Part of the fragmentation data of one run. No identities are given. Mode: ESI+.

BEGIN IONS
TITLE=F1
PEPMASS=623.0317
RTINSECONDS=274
331.9426 11
393.9628 26
413.9709 15
415.9655 13
455.9825 19
475.9888 24
477.9850 39
540.0032 100
558.0151 32
623.0314 87
END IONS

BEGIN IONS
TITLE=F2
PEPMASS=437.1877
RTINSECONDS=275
110.0421 2
303.1090 3
375.1894 6
397.1723 50
398.1772 11
399.1732 2
415.1845 9
416.1892 2
421.1805 3
437.1875 100
END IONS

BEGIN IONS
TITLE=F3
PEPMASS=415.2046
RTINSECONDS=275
91.0209 5
107.0553 12
119.0573 100
120.0605 13
135.0542 12
375.1909 2
END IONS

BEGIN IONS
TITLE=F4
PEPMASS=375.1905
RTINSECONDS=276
179.0309 11
211.0599 19
302.1217 8
319.1248 10
343.1627 77
344.1659 23
358.1868 100
359.1902 30
360.1873 7
375.1901 87
END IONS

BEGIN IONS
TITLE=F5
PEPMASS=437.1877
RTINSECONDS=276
110.0424 12
120.0521 9
129.0748 11
203.1597 9
229.1379 11
375.1913 16
397.1732 100
398.1777 27
415.1834 22
437.1876 73
END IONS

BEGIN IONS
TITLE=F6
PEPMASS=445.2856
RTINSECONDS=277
72.0453 18
132.0752 5
186.1281 100
187.1313 21
211.0468 5
214.1250 12
247.0677 7
353.1909 9
369.1812 8
371.2053 5
END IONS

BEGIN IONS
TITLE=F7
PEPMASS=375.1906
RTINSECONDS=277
179.0310 10
211.0599 19
302.1215 7
319.1249 11
343.1629 67
344.1662 20
358.1870 100
359.1900 30
360.1882 6
375.1903 95
END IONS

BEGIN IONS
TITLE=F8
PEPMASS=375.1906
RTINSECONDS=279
154.9921 7
179.0313 11
211.0601 18
302.1216 7
319.1256 11
343.1628 78
344.1650 19
358.1874 100
359.1904 29
375.1902 80
END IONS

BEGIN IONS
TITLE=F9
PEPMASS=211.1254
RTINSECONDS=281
70.0289 83
72.0096 18
86.0640 28
98.0290 91
114.0624 31
138.1014 82
154.0505 100
155.1300 18
183.1283 28
211.1253 55
END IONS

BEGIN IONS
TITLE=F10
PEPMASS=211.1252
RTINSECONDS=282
70.0294 89
86.0634 32
98.0292 90
114.0635 25
138.1010 52
154.0488 100
155.1315 14
183.1285 38
194.1049 14
211.1254 63
END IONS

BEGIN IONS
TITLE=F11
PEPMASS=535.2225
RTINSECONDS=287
70.0294 10
226.1365 10
263.1253 16
405.1578 17
423.1673 22
443.1721 17
461.1828 100
462.1870 31
479.1935 40
533.3782 17
END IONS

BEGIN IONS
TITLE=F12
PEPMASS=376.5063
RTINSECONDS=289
110.0423 3
130.9755 8
148.9870 6
166.9997 7
223.0312 5
255.2163 100
256.2191 17
320.2442 9
358.1949 2
374.3153 8
END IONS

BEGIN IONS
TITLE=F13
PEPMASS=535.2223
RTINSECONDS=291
84.0476 11
129.0750 19
263.1247 18
405.1547 22
423.1666 16
443.1718 28
461.1822 100
462.1846 21
479.1922 29
533.3772 34
END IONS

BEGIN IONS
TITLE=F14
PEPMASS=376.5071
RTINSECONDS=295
130.9750 14
148.9864 11
166.9993 6
223.0307 9
255.2168 100
256.2204 20
257.2228 5
318.2278 8
358.1832 3
374.3177 7
END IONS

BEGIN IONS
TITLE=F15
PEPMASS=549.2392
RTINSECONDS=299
183.1267 8
229.1373 13
419.1672 18
437.1824 16
457.1837 21
475.1994 100
476.2017 33
493.2114 28
494.2154 14
547.3564 29
END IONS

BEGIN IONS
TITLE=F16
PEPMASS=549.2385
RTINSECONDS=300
211.1247 17
229.1372 17
419.1707 20
437.1794 14
457.1887 25
458.1887 7
475.1985 100
476.2034 22
493.2118 32
547.3585 35
END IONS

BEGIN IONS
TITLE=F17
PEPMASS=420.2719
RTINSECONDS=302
112.9624 13
119.9806 15
120.0510 11
130.9750 54
148.9886 44
167.0022 23
179.0161 100
196.0437 14
312.2403 16
393.9661 13
END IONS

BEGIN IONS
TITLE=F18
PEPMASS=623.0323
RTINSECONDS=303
331.9431 12
393.9630 25
413.9709 14
415.9667 13
455.9828 21
475.9897 23
477.9847 38
540.0034 100
558.0146 30
623.0317 80
END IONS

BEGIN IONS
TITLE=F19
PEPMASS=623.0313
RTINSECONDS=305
331.9440 13
393.9630 25
413.9702 18
415.9670 14
455.9827 22
475.9886 23
477.9846 38
540.0037 100
558.0150 33
623.0317 79
END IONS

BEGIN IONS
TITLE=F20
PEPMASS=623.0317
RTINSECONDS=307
331.9437 13
393.9637 27
413.9709 15
415.9657 15
455.9822 23
475.9897 24
477.9850 40
540.0039 100
558.0146 35
623.0318 83
END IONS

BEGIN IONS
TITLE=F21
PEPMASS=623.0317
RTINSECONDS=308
331.9427 14
393.9633 25
413.9703 16
415.9666 14
455.9825 22
475.9892 22
477.9849 38
540.0035 100
558.0151 33
623.0319 78
END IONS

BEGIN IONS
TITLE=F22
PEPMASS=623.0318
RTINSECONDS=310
331.9436 12
393.9627 25
413.9703 16
415.9666 14
455.9814 21
475.9897 22
477.9849 39
540.0035 100
558.0148 31
623.0316 81
END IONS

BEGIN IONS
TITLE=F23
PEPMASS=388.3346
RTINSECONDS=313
84.0471 3
88.0427 5
114.0621 17
132.0751 82
133.0774 6
150.0877 7
283.2499 100
284.2533 24
285.2545 4
388.3349 10
END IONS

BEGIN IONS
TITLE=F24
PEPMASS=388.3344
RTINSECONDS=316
114.0613 14
130.9739 9
132.0748 73
133.0779 9
150.0875 12
283.2495 100
284.2537 16
285.2514 7
370.0748 7
388.3306 7
END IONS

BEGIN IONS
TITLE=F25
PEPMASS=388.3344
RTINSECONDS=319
132.0747 19
167.0349 10
207.0138 17
223.0449 17
224.0469 10
225.0254 100
226.0235 12
281.0394 11
283.2483 48
299.0523 36
END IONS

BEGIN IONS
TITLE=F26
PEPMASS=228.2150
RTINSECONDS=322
88.0422 9
98.9444 5
102.0607 10
116.0794 8
130.0970 4
144.1137 4
158.1294 4
228.2150 100
END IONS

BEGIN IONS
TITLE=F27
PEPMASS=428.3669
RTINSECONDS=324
84.0462 5
97.0695 4
166.9589 3
166.9989 3
176.9949 3
266.0698 4
309.2672 100
310.2700 29
311.2744 3
428.3653 12
END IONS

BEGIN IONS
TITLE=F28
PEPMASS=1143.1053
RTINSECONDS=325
120.0525 24
166.0637 38
223.0890 48
370.1672 100
371.1721 28
597.3365 21
654.3615 49
655.3619 21
767.4471 24
768.4503 21
END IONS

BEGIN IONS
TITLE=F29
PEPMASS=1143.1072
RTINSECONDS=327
120.0530 46
166.0656 38
223.0893 59
370.1662 100
371.1690 26
654.3607 60
655.3671 33
767.4440 37
768.4511 24
886.4854 22
END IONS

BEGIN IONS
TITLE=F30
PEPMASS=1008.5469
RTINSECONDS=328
86.0636 35
273.1105 33
386.2061 72
388.1457 100
501.2375 48
572.2782 33
686.3234 67
785.3958 50
898.4788 52
1008.5455 51
END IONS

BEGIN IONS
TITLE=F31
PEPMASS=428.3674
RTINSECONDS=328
123.0898 2
130.9754 2
309.2679 100
310.2697 26
311.2773 5
339.2064 2
428.3672 9
END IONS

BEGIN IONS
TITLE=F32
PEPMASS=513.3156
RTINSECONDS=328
98.9529 10
154.9860 17
172.9986 11
234.0586 6
252.0707 10
311.2810 10
341.2945 100
342.2982 26
510.3142 11
511.3204 8
END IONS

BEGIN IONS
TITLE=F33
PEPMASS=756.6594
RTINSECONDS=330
86.0631 42
311.2865 19
386.2066 56
388.1461 36
501.2344 35
510.3406 26
572.2756 45
669.2994 20
686.3237 100
687.3299 25
END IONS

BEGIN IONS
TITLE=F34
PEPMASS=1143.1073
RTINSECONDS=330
120.0533 26
166.0637 33
205.0771 21
223.0905 56
370.1661 100
371.1703 23
469.2371 25
654.3608 70
655.3619 30
767.4454 35
END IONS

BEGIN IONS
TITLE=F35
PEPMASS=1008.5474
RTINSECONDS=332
386.2058 76
388.1450 100
473.2385 26
501.2383 48
572.2761 26
686.3263 48
785.3912 53
898.4731 36
899.4867 28
1008.5522 71
END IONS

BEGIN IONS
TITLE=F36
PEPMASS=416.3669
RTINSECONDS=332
120.0520 2
283.2501 27
284.2530 8
297.2664 100
298.2694 22
416.3634 6
END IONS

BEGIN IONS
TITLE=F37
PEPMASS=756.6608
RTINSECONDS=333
86.0635 42
263.1252 25
369.1778 28
386.2060 86
388.1444 54
501.2349 26
572.2757 70
573.2801 28
686.3220 100
687.3232 54
END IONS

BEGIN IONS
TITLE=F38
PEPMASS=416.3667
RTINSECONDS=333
84.0477 2
130.9727 2
283.2495 89
284.2533 29
285.2571 2
297.2657 100
298.2685 23
299.2723 3
416.3667 9
END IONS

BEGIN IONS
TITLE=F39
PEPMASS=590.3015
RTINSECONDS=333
129.0767 3
155.0578 4
244.0722 8
311.2832 100
312.2873 28
430.3804 4
510.3441 5
511.3498 4
547.2853 5
587.3858 4
END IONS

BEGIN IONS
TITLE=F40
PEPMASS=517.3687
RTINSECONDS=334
70.0321 4
117.0407 4
154.9852 6
236.0596 4
341.2959 6
342.2979 22
343.3023 5
515.3656 18
517.3691 100
END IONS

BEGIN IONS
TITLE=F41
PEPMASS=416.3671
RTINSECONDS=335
95.0524 2
109.0733 3
283.2499 78
284.2520 16
297.2666 100
298.2705 26
299.2720 2
416.3654 6
END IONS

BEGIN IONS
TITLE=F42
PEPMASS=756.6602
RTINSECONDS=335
86.0633 32
273.1128 20
360.1802 30
386.2068 67
388.1459 48
501.2370 31
572.2756 58
686.3223 100
687.3275 31
753.5262 17
END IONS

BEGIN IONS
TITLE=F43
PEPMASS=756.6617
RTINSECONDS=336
86.0650 17
229.1039 14
360.1837 19
386.2061 48
388.1475 44
501.2327 31
572.2759 40
686.3242 100
687.3186 20
753.5264 14
END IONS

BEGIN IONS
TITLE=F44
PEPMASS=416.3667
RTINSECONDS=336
123.0868 4
283.2511 100
284.2565 25
285.2559 4
297.2666 54
298.2716 9
414.2927 4
416.3650 12
END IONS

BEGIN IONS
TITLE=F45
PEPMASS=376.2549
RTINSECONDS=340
86.0269 12
117.0413 29
119.0569 41
131.0585 16
145.0759 100
146.0788 11
157.0768 7
159.0931 41
160.0970 7
376.2547 6
END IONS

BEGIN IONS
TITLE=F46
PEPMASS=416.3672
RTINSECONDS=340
88.0438 6
114.0622 10
132.0752 77
133.0798 8
150.0882 9
251.0309 9
283.2491 4
311.2830 100
312.2855 27
416.3657 19
END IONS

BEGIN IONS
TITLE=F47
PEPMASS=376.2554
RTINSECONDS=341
86.0273 16
117.0413 22
119.0575 53
131.0588 17
145.0762 100
146.0789 14
159.0931 46
160.0966 9
185.1119 7
376.2541 7
END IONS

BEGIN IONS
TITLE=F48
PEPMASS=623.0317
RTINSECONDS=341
331.9439 13
393.9627 24
413.9696 16
415.9665 15
455.9815 20
475.9887 21
477.9856 39
540.0038 100
558.0154 31
623.0317 83
END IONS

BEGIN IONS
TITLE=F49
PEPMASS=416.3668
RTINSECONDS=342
88.0439 6
114.0623 10
132.0755 89
133.0790 9
150.0875 7
251.0315 11
283.2487 3
311.2830 100
312.2869 31
416.3669 15
END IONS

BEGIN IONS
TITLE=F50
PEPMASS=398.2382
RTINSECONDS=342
283.2562 2
297.2678 2
396.2338 4
398.2372 100
END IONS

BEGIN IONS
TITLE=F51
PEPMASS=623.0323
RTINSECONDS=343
331.9439 12
393.9641 24
413.9698 13
415.9654 15
455.9816 19
475.9893 23
477.9846 37
540.0032 100
558.0143 33
623.0317 85
END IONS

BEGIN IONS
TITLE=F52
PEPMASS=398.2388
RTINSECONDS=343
116.0417 4
297.2673 5
396.2255 3
398.2370 100
END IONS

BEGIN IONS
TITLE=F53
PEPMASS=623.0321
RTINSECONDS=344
331.9424 12
393.9629 23
413.9710 14
415.9664 14
455.9827 18
475.9884 23
477.9855 38
540.0040 100
558.0150 32
623.0319 79
END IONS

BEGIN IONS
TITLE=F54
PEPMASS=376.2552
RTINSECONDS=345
86.0275 18
117.0419 23
119.0571 65
120.0598 8
131.0592 11
145.0761 100
146.0800 17
159.0930 45
160.0973 8
376.2541 6
END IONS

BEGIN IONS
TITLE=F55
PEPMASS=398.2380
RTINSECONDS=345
110.0315 3
283.2483 3
297.2635 4
340.3393 3
398.2388 100
END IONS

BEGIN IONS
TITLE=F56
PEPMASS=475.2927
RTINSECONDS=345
147.0910 3
174.9916 4
251.0310 99
252.0351 16
307.0974 100
308.1003 22
325.1104 3
363.1628 60
364.1656 21
365.1707 3
END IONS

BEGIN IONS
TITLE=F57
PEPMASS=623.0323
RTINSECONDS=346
331.9418 11
393.9632 22
413.9698 15
415.9658 14
455.9817 18
475.9887 23
477.9845 38
540.0031 100
558.0154 32
623.0313 84
END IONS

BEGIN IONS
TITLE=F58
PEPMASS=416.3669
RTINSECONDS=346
88.0432 5
114.0633 7
132.0749 72
133.0807 9
150.0873 6
297.2633 3
311.2829 100
312.2860 25
313.2911 3
416.3680 12
END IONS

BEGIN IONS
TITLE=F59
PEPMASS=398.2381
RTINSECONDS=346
119.0556 8
283.2514 11
398.2367 100
END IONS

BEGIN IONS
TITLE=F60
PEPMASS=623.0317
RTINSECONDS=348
331.9431 14
393.9627 22
413.9705 15
415.9661 15
455.9814 23
475.9885 22
477.9845 39
540.0034 100
558.0140 34
623.0321 88
END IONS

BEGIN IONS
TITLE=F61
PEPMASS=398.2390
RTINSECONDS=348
95.0552 7
131.0574 10
398.2385 100
END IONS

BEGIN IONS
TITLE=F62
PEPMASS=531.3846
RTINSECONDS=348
183.0526 5
189.0726 5
251.0352 8
307.0979 13
355.3112 7
357.3148 6
363.1640 33
529.3481 10
531.3844 100
END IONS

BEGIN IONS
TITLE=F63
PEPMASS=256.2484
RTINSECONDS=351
71.0502 3
74.0248 6
86.0289 2
88.0433 14
100.0436 2
102.0601 13
116.0782 5
144.1167 2
158.1295 2
256.2480 100
END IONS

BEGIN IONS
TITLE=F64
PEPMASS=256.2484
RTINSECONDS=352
71.0149 3
83.0517 3
88.0429 11
102.0617 8
116.0786 4
130.0951 6
144.1112 2
158.1307 3
172.1483 2
256.2485 100
END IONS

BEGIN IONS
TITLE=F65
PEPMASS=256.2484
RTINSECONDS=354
88.0434 12
102.0603 12
139.0854 4
256.2485 100
END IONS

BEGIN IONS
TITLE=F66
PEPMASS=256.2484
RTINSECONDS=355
71.0147 2
88.0428 14
102.0605 8
116.0830 2
256.2485 100
END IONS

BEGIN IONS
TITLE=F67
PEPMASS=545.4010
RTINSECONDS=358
98.9538 4
109.0702 2
135.0899 2
154.9879 7
155.9894 3
311.2858 3
369.3280 8
370.3297 35
371.3324 8
545.4005 100
END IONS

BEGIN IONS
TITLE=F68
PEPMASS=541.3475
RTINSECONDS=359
85.0676 2
95.0537 3
98.9536 9
154.9862 16
172.9989 6
247.0413 2
295.2834 2
369.3275 100
370.3310 31
371.3333 4
END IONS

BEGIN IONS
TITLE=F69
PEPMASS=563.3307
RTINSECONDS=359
176.9701 54
194.9824 100
269.0242 10
369.3280 58
370.3315 17
471.2825 13
472.2833 5
489.2894 4
545.3222 10
563.3302 64
END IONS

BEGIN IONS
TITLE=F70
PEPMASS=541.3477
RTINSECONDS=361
95.0538 3
98.9535 7
109.0720 3
154.9860 11
172.9984 8
247.0436 3
369.3279 100
370.3295 29
371.3337 4
END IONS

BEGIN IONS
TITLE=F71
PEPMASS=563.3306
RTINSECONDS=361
176.9712 39
194.9823 100
269.0249 19
282.2661 11
369.3278 62
370.3298 24
471.2813 15
489.2892 11
545.3183 10
563.3304 83
END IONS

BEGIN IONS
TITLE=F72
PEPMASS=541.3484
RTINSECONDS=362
85.0678 3
98.9531 7
109.0724 3
154.9877 16
172.9988 8
367.3146 3
369.3284 100
370.3310 37
371.3364 3
497.2722 2
END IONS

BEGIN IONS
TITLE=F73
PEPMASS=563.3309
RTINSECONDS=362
109.0711 7
176.9716 35
194.9830 100
269.0245 25
368.3409 18
369.3281 67
370.3291 17
471.2809 13
489.2997 12
563.3273 75
END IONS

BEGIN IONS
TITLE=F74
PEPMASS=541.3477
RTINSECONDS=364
98.9542 12
154.9861 20
172.9991 13
256.2458 6
283.2514 6
339.3147 14
367.3192 8
369.3271 100
370.3308 30
371.3323 6
END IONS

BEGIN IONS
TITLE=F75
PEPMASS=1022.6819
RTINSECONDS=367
227.1592 27
328.1771 22
338.2237 26
441.2645 51
451.3125 29
469.3247 31
582.4120 26
685.4503 100
686.4557 33
1022.6816 83
END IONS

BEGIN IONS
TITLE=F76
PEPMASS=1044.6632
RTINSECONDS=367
1044.5360 1
1044.6648 100
END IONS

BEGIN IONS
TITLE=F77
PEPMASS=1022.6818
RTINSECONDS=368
227.1589 29
328.1759 23
338.2227 28
441.2651 45
451.3118 21
469.3237 32
582.4104 35
685.4515 100
686.4540 34
1022.6807 76
END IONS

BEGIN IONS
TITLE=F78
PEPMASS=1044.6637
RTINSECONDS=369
707.4296 1
931.5846 1
1044.6642 100
END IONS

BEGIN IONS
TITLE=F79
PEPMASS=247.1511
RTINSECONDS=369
83.0258 7
98.0287 5
103.0245 6
107.0285 10
120.0515 31
124.0593 100
125.0621 6
148.0626 29
153.0412 5
154.0497 13
END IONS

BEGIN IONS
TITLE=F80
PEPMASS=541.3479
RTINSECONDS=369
81.0372 4
98.9544 5
109.0725 5
154.9859 14
172.9979 11
256.2469 3
311.2844 4
369.3267 100
370.3315 34
371.3335 7
END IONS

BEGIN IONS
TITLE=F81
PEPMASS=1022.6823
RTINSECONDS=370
227.1591 27
328.1772 20
338.2216 31
441.2677 40
451.3125 25
469.3232 34
582.4104 32
685.4508 100
686.4545 36
1022.6804 56
END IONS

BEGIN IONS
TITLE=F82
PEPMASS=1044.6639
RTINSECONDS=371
1044.6661 100
END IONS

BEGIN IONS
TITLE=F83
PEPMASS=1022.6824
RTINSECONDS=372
227.1576 42
328.1766 27
338.2225 35
441.2662 55
451.3111 30
469.3251 35
582.4094 34
685.4506 100
686.4539 46
1022.6813 76
END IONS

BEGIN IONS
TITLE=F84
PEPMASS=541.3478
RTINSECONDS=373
95.0555 7
98.9538 9
154.9863 18
173.0002 6
256.2470 6
299.0500 6
311.2831 6
357.0574 6
369.3287 100
370.3302 27
END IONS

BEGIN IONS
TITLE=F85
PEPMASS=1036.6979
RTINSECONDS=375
227.1575 27
328.1770 19
352.2394 24
441.2656 44
465.3282 21
483.3393 28
596.4269 29
685.4508 100
686.4538 36
1036.6974 88
END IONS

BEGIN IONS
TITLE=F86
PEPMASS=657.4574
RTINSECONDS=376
271.1086 2
283.2461 4
284.2576 3
311.2813 7
360.1828 3
370.3196 2
654.4122 6
655.4268 2
655.6155 2
657.4559 100
END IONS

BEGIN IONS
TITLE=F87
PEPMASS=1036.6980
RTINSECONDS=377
227.1580 32
328.1763 26
352.2387 26
441.2660 49
465.3276 22
483.3379 31
596.4268 29
685.4509 100
686.4543 38
1036.6975 78
END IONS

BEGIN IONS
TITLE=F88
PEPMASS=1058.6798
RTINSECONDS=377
707.4344 1
708.4383 1
1058.6804 100
END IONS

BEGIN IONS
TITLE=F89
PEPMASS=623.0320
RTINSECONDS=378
331.9431 13
393.9634 23
413.9693 16
415.9661 14
455.9818 20
475.9894 24
477.9851 39
540.0040 100
558.0153 33
623.0323 79
END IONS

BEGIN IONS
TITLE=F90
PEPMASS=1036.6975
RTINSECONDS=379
227.1581 26
328.1769 17
352.2390 25
370.2491 17
441.2662 43
483.3392 28
596.4264 29
685.4506 100
686.4528 35
1036.6963 79
END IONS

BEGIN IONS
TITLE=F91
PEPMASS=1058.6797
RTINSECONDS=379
707.4233 1
814.4980 1
1058.6799 100
END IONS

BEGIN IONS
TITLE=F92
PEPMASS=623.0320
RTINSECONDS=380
331.9429 13
393.9630 26
413.9701 16
415.9654 14
455.9818 22
475.9899 23
477.9859 42
540.0033 100
558.0155 31
623.0313 79
END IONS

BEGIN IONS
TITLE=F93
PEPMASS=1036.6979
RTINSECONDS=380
227.1574 31
328.1763 26
352.2392 26
370.2502 24
441.2659 51
483.3394 30
596.4269 27
685.4527 100
686.4547 40
1036.6969 86
END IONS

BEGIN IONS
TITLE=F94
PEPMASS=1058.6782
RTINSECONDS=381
1057.7325 3
1058.6794 100
END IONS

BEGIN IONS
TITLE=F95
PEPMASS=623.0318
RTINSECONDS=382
331.9441 13
393.9636 23
413.9699 16
415.9669 14
455.9818 23
475.9889 25
477.9850 43
540.0035 100
558.0143 33
623.0315 81
END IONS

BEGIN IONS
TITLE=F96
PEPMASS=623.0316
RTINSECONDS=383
331.9442 13
393.9633 26
413.9705 16
415.9661 15
455.9822 22
475.9895 24
477.9848 38
540.0035 100
558.0149 33
623.0312 78
END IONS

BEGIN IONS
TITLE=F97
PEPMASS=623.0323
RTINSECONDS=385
331.9435 12
393.9633 24
413.9707 17
415.9665 13
455.9828 20
475.9895 24
477.9849 37
540.0038 100
558.0156 30
623.0319 81
END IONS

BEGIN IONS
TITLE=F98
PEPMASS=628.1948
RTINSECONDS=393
223.0460 56
225.0258 29
284.9969 41
299.0486 52
300.0500 16
355.0610 100
356.0616 39
357.0603 15
359.0181 23
371.0920 14
END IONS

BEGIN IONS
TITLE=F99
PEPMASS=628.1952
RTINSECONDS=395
223.0456 51
225.0266 33
281.0369 15
284.9965 52
299.0497 53
300.0500 16
355.0599 100
356.0606 33
357.0575 19
359.0178 27
END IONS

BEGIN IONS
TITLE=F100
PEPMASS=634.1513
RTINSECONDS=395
225.0453 11
284.9969 10
286.9918 9
301.0500 12
302.0421 10
356.0610 15
357.0576 23
358.0599 20
359.0602 12
634.1529 100
END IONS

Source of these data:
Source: Staphylococcus sp.
Acquired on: impact HD
Setting: human skin isolate
Material: culture extract of skin isolate
Extract: SPE HLB, 100% MeOH elution
Medium: TSB
Dataset: Human Skin Microbiome Isolates
Tags: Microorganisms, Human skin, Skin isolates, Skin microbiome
